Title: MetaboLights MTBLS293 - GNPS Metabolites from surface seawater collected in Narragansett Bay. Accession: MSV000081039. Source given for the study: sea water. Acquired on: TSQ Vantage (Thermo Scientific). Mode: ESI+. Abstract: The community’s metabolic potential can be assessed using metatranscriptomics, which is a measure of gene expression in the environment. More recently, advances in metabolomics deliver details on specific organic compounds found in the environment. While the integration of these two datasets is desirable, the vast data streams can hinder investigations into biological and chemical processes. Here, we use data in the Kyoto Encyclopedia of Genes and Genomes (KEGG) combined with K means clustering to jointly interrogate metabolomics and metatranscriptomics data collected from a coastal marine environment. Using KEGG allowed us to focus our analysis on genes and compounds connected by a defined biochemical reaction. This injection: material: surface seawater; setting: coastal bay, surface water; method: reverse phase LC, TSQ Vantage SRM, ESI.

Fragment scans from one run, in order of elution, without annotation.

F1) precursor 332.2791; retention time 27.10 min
318.251 ... 27
316.231 ... 26
315.140 ... 999
314.292 ... 180
311.122 ... 56
304.173 ... 90
291.025 ... 76
290.308 ... 195
289.288 ... 27
274.817 ... 165
274.231 ... 85
257.305 ... 33
250.052 ... 571
240.217 ... 124
200.189 ... 170
167.012 ... 72
151.120 ... 52
120.869 ... 66

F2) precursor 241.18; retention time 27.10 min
223.206 ... 85
220.120 ... 24
213.028 ... 37
202.904 ... 76
199.977 ... 51
199.059 ... 43
185.015 ... 999
166.957 ... 29
130.979 ... 24
121.121 ... 22

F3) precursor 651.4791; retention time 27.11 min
633.366 ... 474
632.791 ... 293
621.907 ... 207
606.309 ... 201
601.416 ... 202
593.367 ... 187
591.401 ... 999
577.623 ... 387
551.194 ... 282
531.268 ... 182
514.738 ... 437
501.350 ... 179
473.386 ... 186
471.228 ... 395
389.961 ... 199
369.167 ... 200
359.329 ... 221
337.240 ... 624

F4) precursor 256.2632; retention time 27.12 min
214.141 ... 96
200.155 ... 152
186.188 ... 194
172.148 ... 157
158.105 ... 168
144.044 ... 148
135.046 ... 55
130.061 ... 241
116.020 ... 422
110.993 ... 48
106.973 ... 48
101.997 ... 911
99.958 ... 75
97.016 ... 83
95.029 ... 61
92.980 ... 50
88.009 ... 999
82.985 ... 68

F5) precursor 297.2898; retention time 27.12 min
283.295 ... 52
279.280 ... 337
268.291 ... 82
265.179 ... 999
261.264 ... 96
255.174 ... 62
247.290 ... 540
236.918 ... 88
235.199 ... 65
228.826 ... 56
225.258 ... 79
199.233 ... 72
190.987 ... 60
181.164 ... 85
179.015 ... 50
139.035 ... 57
122.916 ... 60
109.020 ... 103

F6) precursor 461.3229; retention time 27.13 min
443.217 ... 115
442.247 ... 52
419.317 ... 25
401.359 ... 32
380.267 ... 87
379.165 ... 50
378.222 ... 38
365.336 ... 23
362.223 ... 30
336.280 ... 35
334.389 ... 38
333.214 ... 95
294.202 ... 173
293.164 ... 999
292.235 ... 24
199.020 ... 22
171.201 ... 50
154.878 ... 28

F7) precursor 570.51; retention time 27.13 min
553.247 ... 158
552.301 ... 194
551.547 ... 120
535.338 ... 49
529.182 ... 32
522.107 ... 31
511.154 ... 25
489.285 ... 53
458.132 ... 24
432.346 ... 22
401.342 ... 21
398.997 ... 20
371.245 ... 21
322.151 ... 24
316.859 ... 999
270.773 ... 21

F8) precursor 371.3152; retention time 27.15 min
353.175 ... 108
344.136 ... 51
335.316 ... 33
329.127 ... 178
315.212 ... 32
313.017 ... 70
311.181 ... 59
291.180 ... 41
290.151 ... 52
259.085 ... 999
240.947 ... 366
240.206 ... 37
229.105 ... 30
222.916 ... 32
173.087 ... 40
146.881 ... 494
128.892 ... 632
110.900 ... 116

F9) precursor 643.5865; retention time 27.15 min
627.201 ... 999
626.419 ... 855
609.118 ... 289
607.964 ... 119
605.733 ... 171
604.069 ... 241
603.487 ... 142
600.169 ... 387
586.487 ... 160
564.311 ... 181
538.311 ... 123
524.438 ... 176
521.200 ... 214
517.124 ... 150
493.572 ... 151
477.709 ... 119
404.916 ... 150
281.106 ... 257

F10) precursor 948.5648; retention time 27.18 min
912.500 ... 149
911.634 ... 80
890.577 ... 238
887.502 ... 999
802.295 ... 93
795.290 ... 127
779.233 ... 169
767.364 ... 172
759.322 ... 598
746.310 ... 247
733.529 ... 186
691.779 ... 81
665.716 ... 104
653.695 ... 107
645.568 ... 256
633.694 ... 98
566.251 ... 221
527.988 ... 226

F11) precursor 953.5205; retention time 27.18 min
893.481 ... 24
679.350 ... 999
678.715 ... 21
677.339 ... 155
651.326 ... 46
517.351 ... 35
405.243 ... 22

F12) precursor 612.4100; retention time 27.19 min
595.109 ... 110
594.259 ... 999
593.274 ... 43
592.289 ... 103
583.437 ... 24
576.802 ... 33
575.504 ... 28
567.136 ... 23
562.354 ... 27
552.421 ... 34
551.567 ... 27
534.237 ... 101
533.437 ... 39
532.275 ... 36
491.290 ... 36
369.167 ... 23
352.234 ... 40
351.421 ... 72

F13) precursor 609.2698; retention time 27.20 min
592.226 ... 552
591.232 ... 999
560.236 ... 24
559.217 ... 41
537.232 ... 20
532.293 ... 55
531.300 ... 128

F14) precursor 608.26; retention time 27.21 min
591.233 ... 999
590.421 ... 21
589.401 ... 33
576.163 ... 102
559.245 ... 42
558.147 ... 20
549.189 ... 256
548.239 ... 334
547.260 ... 72
536.252 ... 359
535.261 ... 68
531.246 ... 113
521.301 ... 20
515.319 ... 40
492.333 ... 39
448.154 ... 48

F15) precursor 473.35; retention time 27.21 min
456.122 ... 21
455.360 ... 273
454.500 ... 109
431.289 ... 999
428.223 ... 20
421.435 ... 25
417.301 ... 21
416.072 ... 25
415.161 ... 52
413.289 ... 958
392.103 ... 52
391.347 ... 21
388.982 ... 30
375.710 ... 20
310.964 ... 37
295.151 ... 216
277.325 ... 34
135.054 ... 80

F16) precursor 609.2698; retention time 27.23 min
593.224 ... 999
592.284 ... 730
561.209 ... 29
560.168 ... 45
551.222 ... 33
550.248 ... 34
533.331 ... 81
532.334 ... 53
369.253 ... 43
351.270 ... 55

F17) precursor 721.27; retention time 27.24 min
712.586 ... 56
703.218 ... 124
684.476 ... 84
683.215 ... 77
677.595 ... 56
674.530 ... 58
665.468 ... 137
661.523 ... 999
660.387 ... 105
635.366 ... 64
622.397 ... 99
601.405 ... 218
563.619 ... 98
561.403 ... 82
541.425 ... 149
522.424 ... 62
440.348 ... 59
423.316 ... 119

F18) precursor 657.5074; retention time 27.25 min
640.435 ... 373
639.293 ... 448
600.417 ... 97
599.880 ... 95
599.113 ... 999
597.400 ... 248
588.921 ... 181
521.015 ... 171
495.267 ... 119
439.108 ... 226
404.201 ... 81
387.175 ... 90
375.260 ... 600
373.285 ... 97
361.241 ... 80
347.199 ... 229
319.251 ... 941
311.237 ... 85

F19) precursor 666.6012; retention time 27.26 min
649.255 ... 289
648.325 ... 455
631.214 ... 208
622.294 ... 183
621.360 ... 169
607.536 ... 999
606.949 ... 331
606.268 ... 739
598.675 ... 397
562.551 ... 175
548.191 ... 198
547.448 ... 220
540.518 ... 339
465.179 ... 160
412.122 ... 181
411.323 ... 833
375.368 ... 179
311.339 ... 175

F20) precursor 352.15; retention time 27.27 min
336.343 ... 201
335.319 ... 741
334.216 ... 616
333.325 ... 999
311.020 ... 584
310.107 ... 239
309.143 ... 521
307.971 ... 175
293.247 ... 427
282.213 ... 346
281.688 ... 229
276.215 ... 176
270.309 ... 884
269.079 ... 305
265.113 ... 198
256.261 ... 215
254.287 ... 317
253.138 ... 263

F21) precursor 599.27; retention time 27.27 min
582.244 ... 45
581.311 ... 131
580.337 ... 56
572.413 ... 74
568.553 ... 36
553.776 ... 49
517.441 ... 50
499.235 ... 33
496.292 ... 35
484.399 ... 32
467.401 ... 30
462.737 ... 77
448.193 ... 41
437.299 ... 50
430.966 ... 93
411.320 ... 31
341.238 ... 48
311.068 ... 999

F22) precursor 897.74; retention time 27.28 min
860.882 ... 349
851.585 ... 130
836.705 ... 110
796.964 ... 337
777.474 ... 138
764.929 ... 122
760.847 ... 519
716.827 ... 107
640.643 ... 563
623.232 ... 124
614.464 ... 754
613.488 ... 237
609.174 ... 166
573.134 ... 420
497.388 ... 140
447.203 ... 96
320.291 ... 459
319.281 ... 999

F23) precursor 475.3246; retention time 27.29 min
458.382 ... 139
457.355 ... 999
456.505 ... 181
433.316 ... 107
432.213 ... 347
431.190 ... 85
429.462 ... 80
416.503 ... 57
415.270 ... 185
414.274 ... 513
394.244 ... 84
365.297 ... 75
296.205 ... 56

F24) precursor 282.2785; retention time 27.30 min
265.204 ... 999
247.219 ... 899
212.069 ... 36
198.090 ... 44
191.115 ... 51
184.117 ... 48
177.097 ... 68
163.110 ... 105
156.082 ... 44
149.053 ... 86
142.188 ... 33
134.979 ... 82
128.026 ... 42
122.934 ... 53
110.967 ... 37
108.946 ... 45
96.999 ... 40
94.908 ... 45

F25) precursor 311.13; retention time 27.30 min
293.943 ... 31
293.194 ... 76
283.320 ... 22
242.958 ... 73
228.957 ... 50
228.210 ... 137
156.064 ... 21
149.000 ... 33
142.816 ... 999
137.091 ... 24
135.095 ... 32

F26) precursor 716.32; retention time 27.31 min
698.373 ... 999
697.553 ... 677
670.751 ... 215
659.633 ... 243
656.362 ... 351
655.425 ... 254
647.833 ... 143
634.423 ... 547
579.458 ... 143
558.515 ... 140
540.397 ... 151
537.373 ... 146
526.055 ... 170
519.271 ... 243
489.271 ... 145
475.200 ... 144
459.408 ... 254
411.108 ... 211

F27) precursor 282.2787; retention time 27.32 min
266.168 ... 999
265.242 ... 849
248.184 ... 953
247.225 ... 783
198.131 ... 60
191.173 ... 59
184.193 ... 56
178.084 ... 72
177.122 ... 66
170.070 ... 63
164.133 ... 54
163.104 ... 102
150.055 ... 59
149.065 ... 103
135.023 ... 81
111.004 ... 57
108.957 ... 79
94.968 ... 65

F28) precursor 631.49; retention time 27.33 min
614.267 ... 107
613.544 ... 503
613.003 ... 106
612.482 ... 154
611.273 ... 114
588.458 ... 143
581.296 ... 143
572.449 ... 115
571.365 ... 550
519.494 ... 131
453.981 ... 162
438.197 ... 110
434.849 ... 159
395.398 ... 147
385.012 ... 140
375.334 ... 999
343.172 ... 220
319.214 ... 947

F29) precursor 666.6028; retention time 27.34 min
650.525 ... 183
649.188 ... 261
631.270 ... 131
629.288 ... 93
622.289 ... 152
617.238 ... 99
609.200 ... 83
607.488 ... 999
599.293 ... 284
577.156 ... 83
509.321 ... 117
411.106 ... 118
388.060 ... 95
387.240 ... 93
381.192 ... 94
368.102 ... 97
359.258 ... 86
298.094 ... 197

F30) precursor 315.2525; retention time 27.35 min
297.170 ... 56
259.008 ... 142
241.025 ... 999
185.057 ... 187

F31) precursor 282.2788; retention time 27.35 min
267.198 ... 971
266.186 ... 433
249.223 ... 999
248.198 ... 299
247.282 ... 110
228.163 ... 69
171.152 ... 42
165.164 ... 52
164.082 ... 66
156.991 ... 52
151.158 ... 51
150.014 ... 83
149.043 ... 67
137.050 ... 57
135.964 ... 50
135.115 ... 61
122.015 ... 44
108.964 ... 36

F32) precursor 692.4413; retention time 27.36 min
673.611 ... 33
631.208 ... 25
624.392 ... 33
477.460 ... 20
411.126 ... 999
369.082 ... 182
327.184 ... 62

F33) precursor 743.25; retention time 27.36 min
726.281 ... 279
725.013 ... 999
715.390 ... 273
707.111 ... 664
705.263 ... 216
696.810 ... 282
683.291 ... 315
663.333 ... 606
661.391 ... 271
623.515 ... 365
614.886 ... 185
601.866 ... 193
596.624 ... 219
595.395 ... 190
487.287 ... 248
461.392 ... 200
455.131 ... 200
414.951 ... 312

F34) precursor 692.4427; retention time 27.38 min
675.394 ... 185
657.633 ... 43
657.123 ... 111
637.606 ... 43
633.486 ... 688
587.346 ... 41
556.731 ... 78
552.952 ... 64
523.307 ... 55
519.284 ... 41
505.202 ... 44
503.353 ... 44
433.492 ... 44
412.090 ... 967
411.164 ... 999
370.155 ... 277
369.080 ... 203
327.002 ... 59

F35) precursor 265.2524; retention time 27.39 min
247.223 ... 999
191.101 ... 55
176.993 ... 47
163.191 ... 102
151.052 ... 167
149.122 ... 167
139.106 ... 57
137.084 ... 56
134.975 ... 171
124.864 ... 43
122.931 ... 43
121.061 ... 114
110.933 ... 64
108.970 ... 153
96.902 ... 100
95.034 ... 120
82.951 ... 41
81.020 ... 78

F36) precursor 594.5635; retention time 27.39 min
594.569 ... 421
577.620 ... 196
576.563 ... 999
560.405 ... 26
512.344 ... 34
330.292 ... 84
313.053 ... 21

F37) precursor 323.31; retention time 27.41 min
305.051 ... 999
296.113 ... 175
295.167 ... 179
282.197 ... 252
281.230 ... 184
280.100 ... 251
279.154 ... 103
273.119 ... 237
268.089 ... 643
267.178 ... 304
247.236 ... 124
241.120 ... 134
225.260 ... 104
218.931 ... 145
195.223 ... 105
169.132 ... 117
161.096 ... 123
150.941 ... 248

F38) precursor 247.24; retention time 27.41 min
219.138 ... 78
205.049 ... 137
191.102 ... 248
177.121 ... 327
165.039 ... 196
163.083 ... 653
151.074 ... 128
149.060 ... 833
136.926 ... 72
135.011 ... 999
122.964 ... 107
120.941 ... 516
108.930 ... 139
106.906 ... 175
94.937 ... 250
92.919 ... 138
80.916 ... 152
78.883 ... 65

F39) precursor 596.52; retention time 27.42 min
579.659 ... 55
578.567 ... 434
577.594 ... 999
568.357 ... 24
537.224 ... 55
536.184 ... 70
524.096 ... 28
515.400 ... 21
514.340 ... 48
444.779 ... 27
413.436 ... 23
337.121 ... 26

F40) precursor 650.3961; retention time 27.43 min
633.091 ... 28
631.550 ... 67
590.441 ... 84
589.480 ... 86
491.399 ... 20
369.027 ... 999
327.078 ... 150

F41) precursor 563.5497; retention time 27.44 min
548.156 ... 103
547.179 ... 460
522.429 ... 116
521.532 ... 109
507.324 ... 101
506.477 ... 101
505.271 ... 235
483.342 ... 75
453.456 ... 76
447.286 ... 83
422.184 ... 99
405.202 ... 101
330.083 ... 128
284.320 ... 614
283.217 ... 999
282.200 ... 796
266.153 ... 120
265.293 ... 74

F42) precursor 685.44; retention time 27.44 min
667.358 ... 999
666.518 ... 201
657.531 ... 159
656.786 ... 639
650.438 ... 281
641.383 ... 308
639.231 ... 170
625.374 ... 506
603.323 ... 188
569.447 ... 153
535.420 ... 160
514.468 ... 169
508.997 ... 219
477.057 ... 163
457.087 ... 206
431.238 ... 450
389.219 ... 218
375.203 ... 317

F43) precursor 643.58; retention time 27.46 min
626.117 ... 275
625.218 ... 790
600.430 ... 237
597.551 ... 406
583.262 ... 999
574.813 ... 219
561.546 ... 322
561.009 ... 244
541.047 ... 246
517.046 ... 274
508.840 ... 270
506.743 ... 223
489.344 ... 244
412.160 ... 263
393.339 ... 257
363.285 ... 331
268.135 ... 253
181.159 ... 300

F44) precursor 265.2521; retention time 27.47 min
248.215 ... 999
220.044 ... 35
211.171 ... 42
210.116 ... 69
178.232 ... 59
177.121 ... 37
151.101 ... 59
150.159 ... 176
135.949 ... 74
134.894 ... 66
122.844 ... 45
122.094 ... 56
121.153 ... 35
110.926 ... 51
109.007 ... 80
97.961 ... 51
95.020 ... 72
82.026 ... 46

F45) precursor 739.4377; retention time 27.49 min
721.368 ... 32
679.303 ... 51
577.495 ... 25
491.159 ... 370
489.220 ... 999

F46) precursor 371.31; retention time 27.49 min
355.089 ... 76
354.195 ... 73
353.055 ... 99
352.192 ... 40
329.182 ... 189
328.051 ... 53
311.272 ... 38
301.103 ... 34
285.981 ... 67
268.259 ... 61
258.963 ... 999
240.836 ... 311
240.181 ... 35
220.087 ... 43
203.149 ... 42
146.868 ... 506
129.020 ... 570
110.920 ... 145

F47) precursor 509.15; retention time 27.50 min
491.337 ... 564
472.690 ... 81
466.555 ... 123
463.357 ... 131
449.149 ... 84
440.787 ... 86
436.219 ... 72
435.227 ... 133
427.176 ... 123
426.247 ... 87
382.247 ... 92
381.144 ... 124
365.062 ... 84
348.429 ... 87
347.073 ... 999
243.236 ... 113
202.987 ... 89
197.006 ... 80

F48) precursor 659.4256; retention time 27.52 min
642.439 ... 27
641.305 ... 70
599.252 ... 59
531.474 ... 28
431.344 ... 79
430.818 ... 39
405.405 ... 43
383.290 ... 92
377.276 ... 43
357.209 ... 999
351.158 ... 25
333.199 ... 40
331.279 ... 31
325.214 ... 108
321.114 ... 41
320.264 ... 59
319.172 ... 67
259.203 ... 141

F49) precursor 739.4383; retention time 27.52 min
723.282 ... 24
722.395 ... 53
703.931 ... 88
682.534 ... 34
672.257 ... 43
658.453 ... 54
610.267 ... 52
590.560 ... 23
573.121 ... 25
561.515 ... 23
492.318 ... 166
491.289 ... 307
490.250 ... 999
489.326 ... 859
455.500 ... 25

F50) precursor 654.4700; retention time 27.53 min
637.436 ... 199
636.321 ... 447
619.295 ... 576
609.559 ... 139
601.483 ... 123
594.329 ... 257
591.563 ... 127
544.919 ... 202
534.377 ... 184
401.236 ... 252
383.384 ... 299
335.130 ... 390
317.174 ... 999
299.320 ... 672
281.178 ... 386
263.023 ... 144
259.293 ... 186
236.962 ... 182

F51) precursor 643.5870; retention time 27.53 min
626.911 ... 999
625.959 ... 610
617.438 ... 567
609.354 ... 473
608.818 ... 384
601.349 ... 559
598.598 ... 677
585.337 ... 408
562.269 ... 695
543.099 ... 397
508.679 ... 357
481.184 ... 455
468.093 ... 349
465.254 ... 418
441.197 ... 559
378.358 ... 394
334.300 ... 390
287.110 ... 796

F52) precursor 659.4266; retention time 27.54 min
642.335 ... 20
601.199 ... 21
600.243 ... 20
589.330 ... 21
577.438 ... 23
541.355 ... 34
431.198 ... 39
405.212 ... 24
384.226 ... 38
383.278 ... 34
377.241 ... 33
358.174 ... 250
357.180 ... 999
333.074 ... 26
325.260 ... 66
259.092 ... 155

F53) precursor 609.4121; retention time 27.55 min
592.141 ... 192
591.227 ... 999
560.225 ... 23
559.314 ... 25
550.087 ... 37
549.293 ... 225
547.609 ... 23
546.685 ... 38
532.226 ... 39
531.273 ... 83
528.370 ... 33
527.389 ... 29
523.113 ... 21
515.162 ... 55
489.303 ... 28
357.214 ... 624
339.300 ... 58
259.121 ... 134

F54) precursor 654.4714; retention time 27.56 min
638.425 ... 478
637.503 ... 999
636.857 ... 297
609.355 ... 660
595.782 ... 437
595.215 ... 625
526.969 ... 397
474.980 ... 299
400.371 ... 310
390.175 ... 435
319.168 ... 343
313.676 ... 313
300.294 ... 845
288.951 ... 291
241.158 ... 304
238.193 ... 287
220.116 ... 382
202.081 ... 381

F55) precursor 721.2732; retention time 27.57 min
703.279 ... 121
698.638 ... 47
689.239 ... 59
684.740 ... 70
663.394 ... 64
661.438 ... 999
660.319 ... 136
652.686 ... 71
641.243 ... 195
601.302 ... 178
584.660 ... 159
559.622 ... 84
553.375 ... 44
532.466 ... 41
439.261 ... 43
419.311 ... 61
396.283 ... 48
329.087 ... 53

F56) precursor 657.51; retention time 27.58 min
640.390 ... 59
639.782 ... 143
639.038 ... 107
628.932 ... 82
613.133 ... 55
611.467 ... 113
599.476 ... 139
597.314 ... 108
589.704 ... 94
588.604 ... 85
580.902 ... 59
575.064 ... 45
489.128 ... 139
481.404 ... 65
375.265 ... 299
333.152 ... 67
320.230 ... 133
319.140 ... 999

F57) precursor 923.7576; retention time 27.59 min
887.047 ... 82
884.988 ... 68
865.089 ... 47
863.480 ... 999
803.479 ... 237
787.083 ... 42
761.636 ... 40
659.014 ... 44
641.767 ... 38
640.596 ... 142
639.513 ... 117
627.603 ... 64
624.582 ... 40
607.390 ... 42
589.340 ... 60
577.425 ... 50
371.018 ... 40
319.129 ... 40

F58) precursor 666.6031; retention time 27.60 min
651.376 ... 123
649.234 ... 531
648.457 ... 246
647.890 ... 139
631.216 ... 239
623.433 ... 209
620.223 ... 222
617.484 ... 150
608.235 ... 434
607.350 ... 598
606.332 ... 999
598.055 ... 166
547.302 ... 181
546.489 ... 161
530.502 ... 169
411.210 ... 217
400.145 ... 132
376.117 ... 192

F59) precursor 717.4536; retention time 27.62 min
700.316 ... 999
699.508 ... 281
683.198 ... 736
682.365 ... 327
655.198 ... 297
649.474 ... 339
641.206 ... 685
636.592 ... 484
615.481 ... 330
582.717 ... 596
576.409 ... 560
550.037 ... 299
548.485 ... 299
490.362 ... 469
489.483 ... 827
470.389 ... 457
469.414 ... 338
447.159 ... 427

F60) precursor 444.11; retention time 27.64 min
429.345 ... 30
426.184 ... 123
425.053 ... 108
413.154 ... 25
399.145 ... 41
398.471 ... 34
397.403 ... 52
385.242 ... 26
384.459 ... 42
373.343 ... 28
361.941 ... 43
281.307 ... 31
280.214 ... 999
277.114 ... 63
276.231 ... 59
265.223 ... 40
263.155 ... 75
251.023 ... 25

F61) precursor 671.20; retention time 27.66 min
653.326 ... 251
652.325 ... 126
635.451 ... 105
634.816 ... 80
610.266 ... 105
597.282 ... 98
591.427 ... 57
588.363 ... 117
584.407 ... 68
551.606 ... 75
547.494 ... 80
510.176 ... 163
509.195 ... 999
375.153 ... 73
365.213 ... 166
361.204 ... 71
347.104 ... 325
333.143 ... 62

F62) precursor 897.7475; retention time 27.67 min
880.648 ... 94
838.281 ... 131
830.460 ... 78
772.483 ... 54
762.194 ... 57
756.549 ... 46
721.180 ... 47
642.541 ... 176
641.870 ... 52
641.358 ... 999
640.279 ... 76
630.476 ... 54
616.479 ... 100
615.503 ... 425
613.516 ... 299
417.277 ... 50
321.318 ... 371
319.291 ... 247

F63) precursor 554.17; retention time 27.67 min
537.027 ... 360
536.356 ... 999
535.313 ... 763
512.316 ... 142
509.275 ... 346
503.384 ... 112
494.155 ... 387
493.258 ... 678
472.839 ... 119
457.346 ... 157
454.349 ... 128
446.974 ... 101
421.106 ... 138
419.161 ... 133
395.306 ... 183
315.146 ... 108
309.374 ... 118
227.182 ... 101

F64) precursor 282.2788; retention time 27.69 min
266.191 ... 791
265.246 ... 999
248.143 ... 657
247.239 ... 900
191.100 ... 67
184.075 ... 53
177.103 ... 82
170.056 ... 53
163.076 ... 102
156.100 ... 60
149.129 ... 120
137.093 ... 57
135.021 ... 87
121.016 ... 55
110.982 ... 55
108.979 ... 60
96.985 ... 62
94.949 ... 78

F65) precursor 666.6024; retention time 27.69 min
650.179 ... 274
649.251 ... 487
634.977 ... 100
626.128 ... 114
623.484 ... 200
607.371 ... 999
585.297 ... 165
547.245 ... 124
537.269 ... 172
505.299 ... 347
501.167 ... 115
490.536 ... 122
487.323 ... 146
481.215 ... 94
411.429 ... 103
389.095 ... 117
357.208 ... 95
355.046 ... 92

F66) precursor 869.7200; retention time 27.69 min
851.639 ... 261
841.583 ... 90
834.326 ... 124
823.661 ... 260
809.412 ... 624
801.053 ... 90
779.879 ... 109
749.304 ... 159
741.661 ... 102
732.995 ... 151
731.653 ... 118
613.337 ... 999
594.614 ... 79
591.389 ... 123
584.418 ... 83
515.310 ... 237
404.815 ... 101
319.266 ... 402

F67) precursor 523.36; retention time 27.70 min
514.473 ... 85
506.289 ... 100
505.268 ... 812
504.403 ... 152
495.424 ... 80
494.390 ... 82
463.382 ... 334
441.398 ... 86
437.268 ... 92
411.373 ... 64
361.101 ... 67
356.133 ... 68
351.393 ... 110
313.182 ... 509
282.053 ... 73
267.244 ... 519
245.073 ... 94
210.960 ... 999

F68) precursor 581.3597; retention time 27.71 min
564.241 ... 454
563.351 ... 925
553.239 ... 747
545.186 ... 228
525.309 ... 252
521.383 ... 999
501.602 ... 245
500.320 ... 406
498.574 ... 238
496.259 ... 469
470.389 ... 182
466.531 ... 217
421.088 ... 347
408.960 ... 177
388.245 ... 240
377.200 ... 957
376.180 ... 594
313.310 ... 255

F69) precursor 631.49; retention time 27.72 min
614.293 ... 131
613.212 ... 360
601.964 ... 74
599.463 ... 66
588.238 ... 68
587.285 ... 147
585.267 ... 65
571.395 ... 237
564.757 ... 63
515.374 ... 128
489.327 ... 63
480.305 ... 116
464.403 ... 66
377.176 ... 69
375.224 ... 569
319.226 ... 999
293.194 ... 121
253.035 ... 82

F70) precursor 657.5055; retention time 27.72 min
641.443 ... 206
640.469 ... 226
613.604 ... 110
612.433 ... 76
600.000 ... 140
599.169 ... 231
573.410 ... 66
522.529 ... 128
488.284 ... 79
474.307 ... 73
471.425 ... 80
410.959 ... 86
405.021 ... 118
376.304 ... 134
375.323 ... 558
357.186 ... 75
320.326 ... 405
319.107 ... 999

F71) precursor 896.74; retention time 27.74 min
878.996 ... 40
878.086 ... 57
864.515 ... 31
836.823 ... 68
836.292 ... 80
815.329 ... 107
797.082 ... 37
760.451 ... 37
714.580 ... 53
641.567 ... 27
639.471 ... 999
613.441 ... 351
599.663 ... 65
596.491 ... 33
319.163 ... 382

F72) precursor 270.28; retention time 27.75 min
252.144 ... 216
228.130 ... 96
225.880 ... 540
214.226 ... 318
200.245 ... 198
186.139 ... 354
172.132 ... 251
158.041 ... 112
143.998 ... 179
134.951 ... 122
129.997 ... 217
115.971 ... 485
111.106 ... 98
106.984 ... 106
101.955 ... 999
100.114 ... 77
93.101 ... 90
87.939 ... 841

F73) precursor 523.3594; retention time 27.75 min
509.388 ... 58
507.122 ... 271
506.264 ... 260
505.425 ... 359
496.254 ... 71
483.213 ... 59
481.311 ... 81
464.351 ... 160
456.542 ... 87
443.023 ... 127
439.465 ... 69
386.040 ... 65
365.153 ... 122
313.196 ... 165
268.063 ... 89
267.144 ... 414
211.909 ... 77
211.062 ... 999

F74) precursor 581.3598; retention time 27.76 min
564.538 ... 999
563.705 ... 157
554.360 ... 295
525.444 ... 180
524.300 ... 351
523.468 ... 306
522.742 ... 377
522.114 ... 195
521.391 ... 829
518.273 ... 213
500.189 ... 295
499.204 ... 230
470.139 ... 266
421.054 ... 362
378.452 ... 182
377.126 ... 233
376.260 ... 442
348.750 ... 166
